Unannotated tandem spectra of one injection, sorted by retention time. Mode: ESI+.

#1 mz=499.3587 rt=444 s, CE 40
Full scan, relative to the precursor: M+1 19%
96.0558:13%
96.9217:9%
112.8963:28%
114.8932:11%
139.9141:8%
163.0725:15%
177.0879:100%
178.0892:6%
179.1034:69%
193.1192:88%
193.1588:7%
209.1507:11%
251.1624:7%
309.2019:67%
310.2070:10%
325.2337:11%
441.3165:30%
442.3224:10%

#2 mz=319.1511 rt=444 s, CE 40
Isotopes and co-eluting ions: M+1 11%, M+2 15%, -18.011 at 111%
112.8956:11%
114.8941:3%
256.2604:2%
319.1511:100%

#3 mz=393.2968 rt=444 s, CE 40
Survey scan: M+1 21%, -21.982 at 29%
112.8945:5%
114.8928:10%
134.0960:23%
149.0216:3%
216.8180:3%
303.0419:3%
322.2574:5%
393.2991:100%

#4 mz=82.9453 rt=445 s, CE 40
53.0029:4%
53.0393:4%
55.0547:100%
56.0501:4%
56.0582:2%
71.0297:4%
82.9451:28%

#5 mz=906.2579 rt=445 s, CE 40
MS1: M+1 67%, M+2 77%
73.0472:100%
91.0576:42%
149.0447:34%
167.0553:25%
221.0837:19%
225.0427:35%
239.0947:36%
266.9971:12%
268.9774:12%
281.0510:11%
285.0090:26%
299.0613:49%
344.9749:11%
355.0693:72%
356.0702:12%
359.0275:39%
429.0880:71%
430.0888:17%

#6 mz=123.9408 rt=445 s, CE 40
60.4155:42%
81.0703:100%
105.8713:43%

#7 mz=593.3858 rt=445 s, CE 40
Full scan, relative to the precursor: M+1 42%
65.9278:3%
65.9357:3%
74.9230:2%
96.9225:3%
112.8957:22%
114.8939:10%
139.9156:5%
215.0055:4%
303.0616:4%
535.3434:8%
593.3863:100%

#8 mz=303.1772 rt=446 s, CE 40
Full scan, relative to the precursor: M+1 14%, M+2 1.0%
112.8958:1%
303.1771:100%

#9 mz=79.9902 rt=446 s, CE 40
53.0392:100%

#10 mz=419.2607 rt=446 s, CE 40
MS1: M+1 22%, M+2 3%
418.9938:1%
419.2605:100%
419.4653:1%

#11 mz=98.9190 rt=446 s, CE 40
56.0498:14%
57.0702:16%
58.0660:18%
80.0951:13%
81.0699:17%
98.9191:100%

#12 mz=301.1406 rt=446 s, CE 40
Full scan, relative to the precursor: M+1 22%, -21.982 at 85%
73.0742:2%
96.9209:7%
98.9192:13%
112.8949:4%
114.8922:9%
139.9141:5%
301.1435:100%

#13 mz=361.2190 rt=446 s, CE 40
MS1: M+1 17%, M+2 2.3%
361.2187:100%
361.3849:1%
361.4300:1%

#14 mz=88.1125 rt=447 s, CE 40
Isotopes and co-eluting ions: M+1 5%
55.0546:2%
60.0447:1%
70.0655:3%
72.0449:8%
88.1123:100%

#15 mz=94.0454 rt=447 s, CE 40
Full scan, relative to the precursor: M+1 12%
53.0391:2%
55.0548:10%
62.0243:37%
63.0232:5%
67.0546:26%
71.0295:100%
72.0281:14%
80.0347:6%
82.0143:6%

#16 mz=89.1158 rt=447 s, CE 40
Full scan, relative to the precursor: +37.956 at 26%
71.0691:4%
72.0448:100%
72.0812:8%
73.0487:4%
89.1158:54%

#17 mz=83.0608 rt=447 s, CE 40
53.0030:6%
53.0392:3%
55.0548:100%
56.0504:3%
56.0581:4%
62.0246:7%
71.0296:16%
72.0280:3%
83.0607:3%

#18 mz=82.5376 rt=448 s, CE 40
53.0027:3%
53.0391:3%
55.0547:100%
62.0243:19%
63.0231:2%
71.0295:50%
72.0284:5%
80.0345:3%
80.0579:4%

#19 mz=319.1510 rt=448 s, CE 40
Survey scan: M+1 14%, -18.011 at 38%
73.0631:2%
80.9480:6%
84.8671:1%
96.9215:2%
110.1162:2%
112.8945:5%
139.9148:2%
256.2621:2%
319.1511:100%

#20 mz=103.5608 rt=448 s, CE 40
58.0660:8%
60.0450:3%
60.0813:77%
61.0481:3%
61.0846:64%
62.0243:41%
63.0233:4%
71.0296:100%
72.0281:17%
75.1007:3%
79.0359:3%
80.0352:13%
82.0141:37%
83.0157:4%
84.0116:6%
100.0248:38%
102.0221:5%

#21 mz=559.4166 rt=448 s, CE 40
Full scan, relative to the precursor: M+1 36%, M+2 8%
96.0562:10%
112.8955:9%
163.0725:13%
177.0880:100%
178.0913:6%
179.1038:65%
180.1055:4%
191.1022:5%
193.1195:78%
194.1208:5%
195.1353:5%
209.1512:7%
309.2016:60%
310.2057:7%
325.2378:6%
367.2450:6%
441.3174:44%
442.3232:8%

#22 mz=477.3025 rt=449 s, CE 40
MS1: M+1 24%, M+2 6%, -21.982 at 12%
53.0301:3%
53.0366:2%
86.0967:1%
117.0397:1%
213.0251:1%
303.0613:1%
477.3027:100%

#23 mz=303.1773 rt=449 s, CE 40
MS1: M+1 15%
85.0139:1%
99.0297:2%
103.0243:1%
115.0245:1%
117.0397:4%
143.0550:1%
147.0508:1%
159.0499:1%
161.0654:2%
187.0810:1%
200.9737:1%
203.0759:1%
205.0924:2%
218.9823:2%
219.1068:1%
237.9713:1%
245.1225:3%
303.1756:100%

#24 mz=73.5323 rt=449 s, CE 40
55.0548:6%
56.0501:12%
62.0244:40%
62.5249:6%
63.0229:3%
71.0296:100%
71.5301:16%
72.0284:11%

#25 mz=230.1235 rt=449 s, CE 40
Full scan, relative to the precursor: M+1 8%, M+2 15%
68.9826:58%
82.0139:11%
86.9931:100%
87.9942:12%
100.0246:8%
105.0035:65%
105.9807:14%
110.0091:25%
123.9915:19%
128.0191:54%
129.0410:11%
147.0086:32%
147.0499:93%
148.0509:10%
165.0612:9%
170.0668:17%
184.9566:9%
189.0965:10%

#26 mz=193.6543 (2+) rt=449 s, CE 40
55.0547:13%
69.0703:10%
111.0098:6%
112.0066:8%
114.5762:12%
121.5837:13%
129.0205:15%
130.0168:15%
161.1268:7%
161.6326:18%
162.1339:6%
170.0665:7%
170.6382:100%
171.1393:30%
171.6380:16%
179.6431:31%
180.1449:11%
210.9526:9%

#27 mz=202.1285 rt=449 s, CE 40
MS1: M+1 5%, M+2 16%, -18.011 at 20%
58.9983:12%
60.9511:27%
76.9643:12%
77.9651:17%
78.9615:56%
100.9812:21%
101.9773:54%
117.0397:16%
117.9905:15%
118.9915:37%
119.0553:11%
119.9876:100%
137.9982:31%
139.0188:21%
156.0351:11%
157.0294:18%
162.0344:17%
180.0450:12%

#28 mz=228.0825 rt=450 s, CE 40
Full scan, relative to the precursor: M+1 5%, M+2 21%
85.9727:17%
103.9831:49%
104.9839:5%
121.9935:62%
122.9938:8%
126.9990:17%
140.0037:11%
145.0094:100%
146.0104:12%
163.0200:20%
163.9398:5%
164.0421:23%
168.0248:10%
181.9612:8%
182.0519:10%
182.9574:16%
187.0551:13%
205.9736:7%

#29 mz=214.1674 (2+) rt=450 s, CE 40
55.0547:7%
69.0704:6%
114.5757:7%
121.5836:8%
152.6284:5%
161.6326:20%
162.1339:5%
170.6381:100%
171.1394:34%
171.6377:19%
173.1407:5%
179.6434:35%
180.1449:12%
180.6456:7%
180.9601:5%
182.1458:11%
208.9540:19%
209.9556:5%

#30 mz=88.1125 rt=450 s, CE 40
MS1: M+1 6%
55.0549:1%
60.0449:2%
70.0657:5%
72.0448:9%
88.1124:100%

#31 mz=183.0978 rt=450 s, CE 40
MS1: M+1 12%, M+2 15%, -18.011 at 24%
58.9983:17%
60.9511:22%
82.0142:34%
99.0294:17%
100.0245:40%
100.9814:19%
101.9773:55%
105.0335:11%
117.0397:33%
117.9906:12%
118.0359:8%
118.9915:34%
119.0554:15%
119.9876:100%
137.0017:9%
137.9980:26%
140.0555:14%
143.0030:13%

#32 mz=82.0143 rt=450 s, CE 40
55.0548:22%
62.0243:47%
71.0296:100%
80.0348:3%
82.0142:13%

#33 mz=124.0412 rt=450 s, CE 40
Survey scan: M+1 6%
82.0146:14%
83.0151:62%
84.0116:70%
100.0245:19%
101.0256:93%
102.0220:100%
117.0396:9%
118.0356:4%
119.0191:4%
119.0354:16%
120.0329:18%
124.0401:8%

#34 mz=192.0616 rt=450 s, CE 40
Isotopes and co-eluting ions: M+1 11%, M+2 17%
55.0547:5%
68.9827:28%
69.9831:4%
82.0141:28%
86.9930:13%
100.0246:15%
107.0007:4%
110.0089:44%
111.0098:5%
128.0192:100%
129.0203:16%
146.0290:6%
147.0509:4%
151.0351:5%
161.1257:6%
170.0670:5%
175.0368:4%
182.9572:6%

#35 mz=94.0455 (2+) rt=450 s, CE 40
50.5164:2%
53.0192:2%
62.0243:70%
62.5250:12%
63.0230:9%
71.0296:100%
71.5302:18%
72.0282:14%
73.5324:3%
80.0349:2%
82.0142:14%
82.5374:3%
100.0246:9%

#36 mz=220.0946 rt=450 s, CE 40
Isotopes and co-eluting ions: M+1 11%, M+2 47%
58.9539:25%
76.9643:100%
77.9650:12%
94.9748:15%
99.9801:31%
117.9905:56%
118.9917:8%
136.0009:16%
137.0013:4%
137.0214:48%
137.9986:6%
138.0231:6%
155.0321:42%
156.0339:5%
160.0371:23%
178.0477:17%
179.0736:7%
197.0791:8%

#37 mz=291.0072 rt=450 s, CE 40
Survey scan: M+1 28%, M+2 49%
68.9826:37%
82.0139:9%
86.9930:36%
105.0036:16%
110.0088:18%
128.0193:34%
145.0098:9%
147.0501:14%
162.9937:9%
207.9356:9%
225.9445:100%
226.9457:20%
243.9550:22%
248.9607:48%
249.9648:9%
267.9919:52%
268.9927:12%
286.0030:9%

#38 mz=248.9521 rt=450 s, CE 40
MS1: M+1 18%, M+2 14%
68.9826:23%
70.9800:11%
82.0141:12%
86.9930:12%
110.0089:20%
112.0062:10%
128.0191:32%
130.0166:14%
182.9568:11%
184.9106:11%
201.9237:10%
202.9202:92%
203.9214:13%
220.9308:12%
224.9397:11%
225.9366:100%
226.9373:14%
243.9471:11%

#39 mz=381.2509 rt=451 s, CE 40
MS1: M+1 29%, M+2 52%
200.9229:5%
222.1325:6%
236.1490:3%
300.2182:4%
302.2318:11%
303.2360:3%
304.2480:12%
305.2491:3%
318.2269:8%
320.2427:33%
321.2453:9%
322.2588:100%
323.2606:25%
338.2542:3%
340.2140:93%
341.2170:24%
358.2347:96%
359.2370:27%

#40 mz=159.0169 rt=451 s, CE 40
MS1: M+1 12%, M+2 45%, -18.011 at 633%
58.9539:53%
58.9983:3%
76.9643:96%
82.0142:3%
94.9747:20%
99.0292:6%
99.9800:58%
100.0237:5%
117.0396:15%
117.9904:100%
118.0382:3%
118.9920:5%
136.0007:34%
137.0014:4%
137.0219:9%
141.0060:3%
154.0112:4%
155.0332:6%

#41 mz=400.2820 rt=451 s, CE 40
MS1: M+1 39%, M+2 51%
198.9259:27%
200.9230:27%
221.9411:14%
223.9387:15%
302.2324:11%
304.2483:13%
320.2422:37%
321.2443:13%
322.2585:100%
323.2613:32%
335.8723:17%
340.2262:86%
341.2167:33%
342.2169:11%
354.9065:12%
358.2342:99%
359.2367:36%
360.2349:10%

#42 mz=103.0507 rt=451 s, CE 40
60.0813:5%
61.0846:5%
61.9518:4%
62.0243:40%
62.9484:4%
71.0295:100%
80.0348:8%
82.0141:37%
83.0151:4%
100.0245:38%
101.0254:4%

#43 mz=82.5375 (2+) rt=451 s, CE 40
55.0548:13%
62.0243:46%
62.5249:7%
63.0229:5%
71.0295:100%
71.5301:16%
72.0282:13%
80.0350:3%
82.5373:3%
100.0244:11%

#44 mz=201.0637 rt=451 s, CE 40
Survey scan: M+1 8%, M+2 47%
58.9539:31%
58.9983:3%
76.9643:66%
77.9650:7%
94.9747:8%
99.0294:4%
99.9800:72%
100.9811:9%
117.0395:4%
117.9904:100%
118.9919:12%
136.0008:22%
137.0215:24%
141.0060:11%
155.0319:15%
159.0166:4%
160.0375:16%
178.0477:10%

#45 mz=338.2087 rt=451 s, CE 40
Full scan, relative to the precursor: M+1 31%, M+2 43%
55.0548:3%
128.0189:3%
130.0349:3%
198.9256:8%
221.9412:8%
222.1331:5%
236.1488:3%
298.2001:3%
300.2163:7%
302.2322:16%
303.1624:4%
303.2363:4%
316.2100:4%
318.2275:17%
319.2296:4%
320.2428:78%
321.2448:20%
338.2076:100%

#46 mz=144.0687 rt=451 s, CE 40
60.9511:29%
60.9959:36%
61.9517:56%
62.9484:64%
68.9825:8%
79.0063:8%
84.0116:17%
101.9780:11%
102.0219:22%
102.9781:44%
103.9740:41%
117.0400:11%
119.0371:21%
119.9877:22%
120.9887:100%
121.9845:95%
138.9991:34%
139.9953:34%

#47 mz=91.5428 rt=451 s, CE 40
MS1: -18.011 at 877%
65.0393:53%
70.9980:16%
71.0298:21%
73.0475:19%
82.0139:100%

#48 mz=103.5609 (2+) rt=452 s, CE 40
60.0813:5%
61.9517:6%
62.0243:47%
62.5250:7%
62.9485:7%
63.0229:6%
71.0295:100%
71.5303:20%
72.0281:14%
80.0352:7%
82.0141:37%
82.5372:6%
83.0150:6%
84.0114:5%
100.0245:37%
101.0257:7%
102.0218:5%
118.0351:4%

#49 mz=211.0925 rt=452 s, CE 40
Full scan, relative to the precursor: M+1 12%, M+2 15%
68.9826:51%
69.9835:7%
82.0141:23%
86.9930:73%
87.9937:9%
99.9800:6%
100.0245:12%
105.0034:40%
110.0088:47%
117.9902:10%
128.0191:100%
129.0202:13%
129.0402:8%
147.0082:22%
147.0498:54%
151.0353:6%
165.0606:9%
170.0657:11%

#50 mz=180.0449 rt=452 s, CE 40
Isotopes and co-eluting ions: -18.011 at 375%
60.9511:28%
68.9826:12%
76.9643:11%
77.9651:19%
78.9615:100%
86.9930:9%
96.9719:20%
99.0293:10%
100.0247:5%
101.9772:23%
117.0395:29%
119.9876:45%
120.9896:5%
137.9984:26%
138.0227:5%
139.0187:27%
156.0086:7%
157.0297:25%

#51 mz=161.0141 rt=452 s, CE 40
58.9539:7%
58.9983:11%
59.9547:14%
60.9511:50%
76.9643:15%
77.9651:30%
78.9614:95%
96.9719:20%
100.9810:12%
101.9772:55%
117.0396:9%
117.9904:6%
118.9915:24%
119.9875:100%
137.0016:6%
137.9982:35%
139.0192:9%
157.0293:7%

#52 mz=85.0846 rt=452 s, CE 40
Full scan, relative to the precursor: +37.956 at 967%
78.5644:100%

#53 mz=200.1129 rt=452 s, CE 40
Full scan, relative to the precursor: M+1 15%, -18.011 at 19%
58.9539:26%
76.9643:56%
94.9748:8%
99.0294:4%
99.9801:61%
117.0397:7%
117.9905:100%
136.0008:29%
137.0214:23%
141.0061:10%
154.0114:2%
154.0415:3%
155.0320:15%
159.0170:5%
160.0373:16%
178.0480:9%

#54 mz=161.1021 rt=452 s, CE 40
58.9539:6%
58.9983:11%
59.9547:14%
60.9511:53%
76.9643:14%
77.9651:30%
78.9615:90%
95.9755:7%
96.9719:23%
100.9812:10%
101.9772:43%
117.0397:9%
118.9915:25%
119.9875:100%
137.0019:7%
137.9982:38%
139.0189:9%
157.0295:6%

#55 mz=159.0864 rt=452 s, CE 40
58.9539:52%
58.9984:2%
76.9643:95%
94.9748:19%
99.0294:6%
99.9801:60%
100.0236:5%
100.9813:2%
117.0397:13%
117.9905:100%
118.0381:3%
118.9921:5%
136.0009:32%
137.0013:4%
137.0216:10%
141.0062:3%
154.0113:4%
155.0335:6%

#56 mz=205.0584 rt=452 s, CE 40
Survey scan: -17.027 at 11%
62.9484:30%
68.9826:48%
80.9589:66%
82.0140:25%
86.9932:26%
103.9739:32%
103.9840:28%
110.0090:20%
121.9870:100%
128.0192:51%
139.9962:38%
141.0164:22%
145.0079:26%
163.0193:27%
164.0387:29%
182.9571:22%
199.9250:25%
200.9230:81%

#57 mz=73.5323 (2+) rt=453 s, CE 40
56.0501:2%
62.0243:33%
62.5249:6%
63.0233:2%
71.0295:100%
71.5303:16%
72.0284:13%
80.0346:4%
82.0143:15%
82.5376:2%
83.0150:2%
100.0246:18%
101.0256:3%
118.0347:3%

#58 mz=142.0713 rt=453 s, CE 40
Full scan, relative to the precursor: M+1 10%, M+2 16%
58.0658:5%
58.9539:6%
58.9983:21%
59.9547:15%
60.9511:57%
77.0087:5%
82.0141:12%
99.0293:5%
100.0244:14%
100.9812:15%
101.9772:49%
117.0397:13%
117.9906:5%
118.9915:27%
119.0368:4%
119.9875:100%
137.0018:7%
137.9980:26%

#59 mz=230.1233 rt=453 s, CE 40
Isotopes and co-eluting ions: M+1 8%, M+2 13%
68.9826:61%
82.0142:15%
86.9931:100%
105.0036:54%
105.9804:16%
110.0089:23%
123.9910:22%
128.0193:60%
147.0081:37%
147.0499:89%
148.0524:11%
165.0603:11%
170.0665:18%
183.9579:28%
184.9542:24%
188.8971:13%
206.9744:12%
207.9725:14%

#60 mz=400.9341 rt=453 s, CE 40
198.9258:41%
200.9229:52%
221.9414:22%
223.9389:24%
304.2480:14%
320.2423:34%
321.2456:13%
322.2583:100%
323.2604:36%
324.2579:15%
335.8715:29%
340.2263:62%
341.2174:32%
342.2176:34%
354.9120:19%
358.2347:68%
359.2375:34%
360.2326:31%

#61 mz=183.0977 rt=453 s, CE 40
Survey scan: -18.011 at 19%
58.9983:13%
59.9546:6%
60.9510:21%
82.0141:23%
99.0293:11%
100.0244:31%
100.9812:16%
101.9772:44%
117.0396:28%
117.9906:12%
118.0356:7%
118.9915:36%
119.0555:11%
119.9875:100%
137.0020:10%
137.9980:28%
140.0553:10%
143.0031:13%

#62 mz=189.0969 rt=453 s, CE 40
68.9826:53%
69.9834:6%
86.9930:100%
87.9707:2%
87.9939:12%
105.0034:70%
105.9806:7%
106.0045:8%
123.0133:4%
123.9910:11%
129.0399:5%
142.0014:2%
147.0099:7%
147.0501:33%
148.0511:5%
165.0607:4%

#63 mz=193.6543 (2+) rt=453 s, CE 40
55.0547:13%
58.9540:12%
69.0702:11%
99.9805:11%
117.9905:25%
121.5838:16%
129.0205:19%
130.0166:22%
161.6321:18%
170.0658:12%
170.6381:100%
171.1390:33%
171.6379:15%
179.6434:29%
180.1442:11%
182.9573:12%
210.9516:34%
211.9538:14%

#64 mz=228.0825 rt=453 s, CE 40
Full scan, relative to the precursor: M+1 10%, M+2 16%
85.9727:19%
103.9830:47%
121.9933:60%
126.9988:18%
136.9521:10%
140.0039:9%
145.0091:100%
146.0100:12%
163.0199:20%
164.0411:25%
164.9459:12%
168.0254:9%
181.9605:27%
182.0514:10%
182.9570:60%
187.0553:15%
204.9756:13%
205.9729:25%

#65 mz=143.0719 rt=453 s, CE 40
59.9992:3%
60.9511:62%
60.9958:3%
61.9517:6%
78.9613:2%
84.0114:2%
101.0257:3%
101.9772:51%
102.0210:3%
102.9783:6%
118.0410:2%
119.0366:3%
119.9876:100%
120.9886:12%
137.9980:29%
138.9994:3%

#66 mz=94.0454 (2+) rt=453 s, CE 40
53.0190:2%
62.0243:70%
62.5250:13%
63.0230:8%
71.0295:100%
71.5302:20%
72.0282:13%
80.0347:2%
82.0141:15%
82.5374:3%
100.0245:8%

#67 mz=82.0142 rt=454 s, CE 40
55.0547:7%
62.0243:54%
71.0295:100%
80.0347:3%
82.0141:18%

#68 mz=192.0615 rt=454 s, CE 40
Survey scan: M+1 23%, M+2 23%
68.9826:32%
69.9833:5%
70.9800:5%
82.0142:31%
86.9931:19%
88.9901:5%
100.0245:16%
105.0034:5%
110.0088:48%
111.0099:5%
128.0191:100%
129.0206:14%
146.0297:6%
147.0502:4%
151.0367:5%
170.0649:7%
181.9601:6%
182.9567:13%

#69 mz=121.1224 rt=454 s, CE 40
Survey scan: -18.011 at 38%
60.9511:54%
61.9517:40%
62.9479:30%
79.0541:73%
91.0544:36%
93.0698:100%
100.0243:33%
107.0724:45%

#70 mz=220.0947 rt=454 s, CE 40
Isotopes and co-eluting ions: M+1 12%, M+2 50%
58.9539:26%
76.9643:100%
77.9650:11%
94.9747:15%
99.9800:33%
117.9904:55%
118.9919:8%
136.0007:16%
137.0013:5%
137.0214:51%
137.9985:6%
138.0232:7%
155.0320:36%
156.0338:5%
160.0373:24%
178.0478:15%
179.0716:9%
197.0789:8%

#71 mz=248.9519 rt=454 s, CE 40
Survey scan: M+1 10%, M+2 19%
68.9826:24%
70.9801:11%
82.0141:11%
86.9931:12%
110.0088:23%
112.0062:11%
128.0191:31%
130.0166:16%
182.9565:12%
184.9102:12%
201.9236:12%
202.9202:93%
203.9213:12%
220.9310:11%
224.9393:12%
225.9364:100%
226.9372:15%
243.9473:9%

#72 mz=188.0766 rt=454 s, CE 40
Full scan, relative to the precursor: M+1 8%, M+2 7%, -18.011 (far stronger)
68.9826:56%
86.9930:100%
100.0244:4%
105.0033:72%
105.9803:6%
110.0087:3%
121.9934:5%
122.9939:10%
123.0138:4%
123.9909:11%
128.0190:9%
129.0398:5%
146.0094:5%
146.0306:6%
147.0096:7%
147.0502:36%
165.0650:4%
182.9566:4%

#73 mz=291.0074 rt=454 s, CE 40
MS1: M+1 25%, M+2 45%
68.9826:41%
82.0142:10%
86.9931:38%
105.0033:15%
110.0088:20%
128.0191:37%
147.0505:11%
162.9940:8%
207.9350:11%
208.9550:7%
225.9444:100%
226.9446:19%
243.9553:21%
248.9610:48%
249.9662:10%
267.9921:51%
268.9953:11%
286.0035:7%

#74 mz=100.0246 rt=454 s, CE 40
58.9538:100%
59.9546:12%
100.0244:2%

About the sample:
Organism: Homo sapiens
MS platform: Thermo Q Exactive HF-X Orbitrap
Study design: Untargeted metabolomics of ferroptosis-resistant gastric cancer cells (SNU-668, Erastin-resistant) with ESRP1 knocked down by shRNA versus non-targeting control shRNA. The study asks how loss of ESRP1 changes cell metabolism.
Strain: SNU-668 Erastin-resistant
Method: positive ion mode
Genotype: non-targeting control shRNA
Material: gastric cancer cells
Run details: treatment: Control
Dataset: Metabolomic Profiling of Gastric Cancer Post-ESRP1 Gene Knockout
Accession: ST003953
